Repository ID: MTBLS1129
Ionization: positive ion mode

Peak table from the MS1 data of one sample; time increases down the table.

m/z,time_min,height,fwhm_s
270.609,6.71,5.7e3,2
151.096,6.71,4.7e3,2
343.222,6.71,3.7e3,4
483.288,6.72,6.6e3,4
454.325,6.72,5.5e3,5
252.136,6.72,1.2e4,5
678.475,6.72,1.1e4,4
464.703,6.72,1.1e4,3
228.233,6.72,9.0e3,4
465.541,6.72,3.1e3,3
273.667,6.73,9.0e3,4
475.297,6.73,3.2e3,3
595.312,6.73,3.5e3,5
447.220,6.74,5.1e3,4
490.264,6.74,5.0e3,3
139.018,6.74,3.1e3,29
634.452,6.74,1.2e4,5
474.294,6.74,9.7e3,5
637.272,6.75,3.8e3,4
494.359,6.75,9.4e3,3
128.019,6.75,6.0e3,32
282.903,6.76,3.1e3,8
590.425,6.76,1.4e4,5
595.381,6.76,3.7e3,3
167.013,6.77,9.8e3,32
272.936,6.77,4.4e3,15
146.980,6.77,3.8e3,26
604.407,6.77,5.7e3,5
231.907,6.77,3.1e3,18
158.028,6.78,2.3e4,89
143.996,6.78,1.1e4,32
349.276,6.78,7.1e3,5
551.355,6.78,4.3e3,5
546.399,6.79,1.3e4,5
437.193,6.79,3.4e3,8
494.319,6.79,8.0e3,3
349.272,6.79,7.4e3,3
605.551,6.79,5.5e3,8
677.340,6.79,3.7e3,3
394.271,6.79,3.2e3,3
142.978,6.80,1.9e4,31
534.390,6.80,8.5e3,4
512.308,6.80,7.7e3,3
507.333,6.80,6.1e3,3
287.662,6.80,5.1e3,5
337.103,6.80,4.6e3,28
264.644,6.80,4.4e3,4
485.233,6.80,3.7e3,3
502.373,6.80,8.5e3,4
560.381,6.80,5.2e3,5
458.345,6.81,4.7e3,5
644.378,6.81,4.0e3,4
232.927,6.81,3.5e3,6
184.002,6.81,7.6e3,20
255.945,6.81,7.3e3,31
644.372,6.81,4.4e3,2
463.303,6.82,6.5e3,5
151.034,6.82,4.3e3,18
110.009,6.83,1.2e4,32
360.362,6.83,6.7e3,4
239.966,6.83,5.2e3,31
430.385,6.83,4.7e3,3
419.276,6.83,7.6e3,5
471.336,6.83,3.0e3,6
722.513,6.84,4.1e3,3
516.355,6.84,4.9e3,3
117.959,6.84,3.5e3,62
218.148,6.84,3.4e3,11
474.294,6.85,9.7e3,4
306.674,6.85,4.2e3,3
447.211,6.85,3.9e3,4
574.386,6.85,1.8e4,3
346.270,6.85,5.2e3,3
450.290,6.85,4.9e3,4
447.218,6.85,3.6e3,5
437.190,6.86,3.7e3,3
115.964,6.86,8.0e3,63
523.233,6.86,6.9e3,7
494.357,6.86,6.6e3,3
73.532,6.86,4.1e3,56
324.289,6.86,3.7e3,4
507.267,6.87,7.7e3,6
383.199,6.87,3.5e3,3
313.273,6.87,1.1e4,7
260.638,6.87,9.1e3,3
124.961,6.87,3.5e3,48
504.305,6.88,1.1e4,4
342.305,6.88,7.9e3,3
454.390,6.88,2.3e4,3
375.250,6.88,8.0e3,9
520.272,6.88,4.7e3,4
471.328,6.88,3.2e3,7
353.269,6.89,5.2e3,3
285.241,6.89,3.3e3,3
450.286,6.89,5.4e3,4
472.359,6.89,4.4e3,22
477.231,6.89,3.3e3,4
105.111,6.89,3.3e3,5
487.276,6.89,3.1e3,4
608.323,6.90,2.0e4,4
184.074,6.90,1.0e4,3
282.673,6.90,6.1e3,2
353.264,6.90,5.6e3,3
364.252,6.90,4.5e3,3
294.187,6.90,3.5e3,2
315.653,6.90,3.5e3,4
631.325,6.90,3.3e3,3
323.639,6.90,8.1e3,4
240.099,6.90,6.9e3,4
506.359,6.90,6.4e3,3
592.345,6.90,4.1e3,3
626.307,6.90,3.7e3,3
625.313,6.91,6.9e3,2
290.669,6.91,6.6e3,3
543.345,6.91,4.3e3,3
312.362,6.91,3.4e3,4
400.379,6.92,4.6e3,3
337.108,6.92,3.6e3,3
605.552,6.93,6.0e3,2
126.995,6.93,3.3e3,6
625.391,6.94,6.1e3,5
238.943,6.94,3.1e3,7
184.003,6.94,6.6e3,4
277.219,6.94,4.1e3,3
225.911,6.95,9.9e3,30
277.216,6.95,4.4e3,4
215.093,6.95,5.0e3,48
406.265,6.95,4.8e3,42
229.139,6.95,4.6e3,24
297.243,6.95,3.2e3,3
627.533,6.96,5.1e3,30
478.329,6.96,7.3e3,4
309.203,6.97,1.7e4,3
437.194,6.97,4.1e3,5
480.403,6.97,3.6e3,3
197.916,6.97,3.2e3,29
217.104,6.97,6.8e3,29
507.266,6.98,3.3e3,2
548.299,6.98,4.2e3,2
413.267,6.99,5.1e3,18
282.635,6.99,3.7e3,2
367.319,6.99,3.5e3,4
387.205,6.99,1.2e4,4
508.338,6.99,6.7e3,3
171.104,6.99,4.8e3,4
191.617,6.99,4.5e3,3
180.111,6.99,3.2e3,3
441.189,7.00,1.0e4,3
628.384,7.00,6.5e3,2
425.426,7.00,5.6e3,2
644.493,7.00,3.4e3,4
294.671,7.00,6.8e3,2
403.230,7.00,4.0e3,4
411.761,7.00,4.0e3,3
588.253,7.00,3.9e3,3
583.264,7.00,3.2e3,4
198.940,7.01,1.4e4,1
101.950,7.01,1.3e4,2
338.343,7.01,1.1e4,2
231.907,7.01,9.3e3,2
255.942,7.01,5.6e3,2
100.111,7.01,5.0e3,1
280.093,7.01,4.7e3,5
572.368,7.02,2.0e4,3
501.303,7.02,1.3e4,4
269.643,7.02,1.2e4,3
538.243,7.02,1.0e4,4
448.291,7.02,9.5e3,3
566.276,7.02,9.1e3,3
399.217,7.02,5.9e3,3
600.469,7.02,3.7e3,3
516.356,7.02,3.5e3,2
471.333,7.02,3.4e3,8
482.721,7.02,1.9e4,3
461.263,7.02,1.1e4,4
310.310,7.02,1.1e4,4
518.253,7.02,6.7e3,4
482.834,7.02,4.6e3,2
302.617,7.02,3.4e3,3
432.785,7.03,7.4e3,2
500.244,7.03,4.6e3,4
261.650,7.03,4.2e3,3
541.293,7.03,7.8e3,3
514.333,7.04,1.1e4,3
531.308,7.04,7.2e3,3
290.138,7.04,4.8e3,3
445.793,7.04,4.4e3,3
556.447,7.04,3.6e3,5
273.674,7.04,1.3e4,4
794.989,7.04,4.8e3,3
283.664,7.05,8.3e3,4
388.200,7.05,5.2e3,4
177.956,7.05,5.1e3,6
370.367,7.05,4.9e3,4
240.099,7.05,4.4e3,6
586.332,7.05,3.6e3,4
562.820,7.05,3.5e3,4
274.673,7.05,3.3e3,2
808.027,7.05,1.8e4,3
184.073,7.05,1.6e4,4
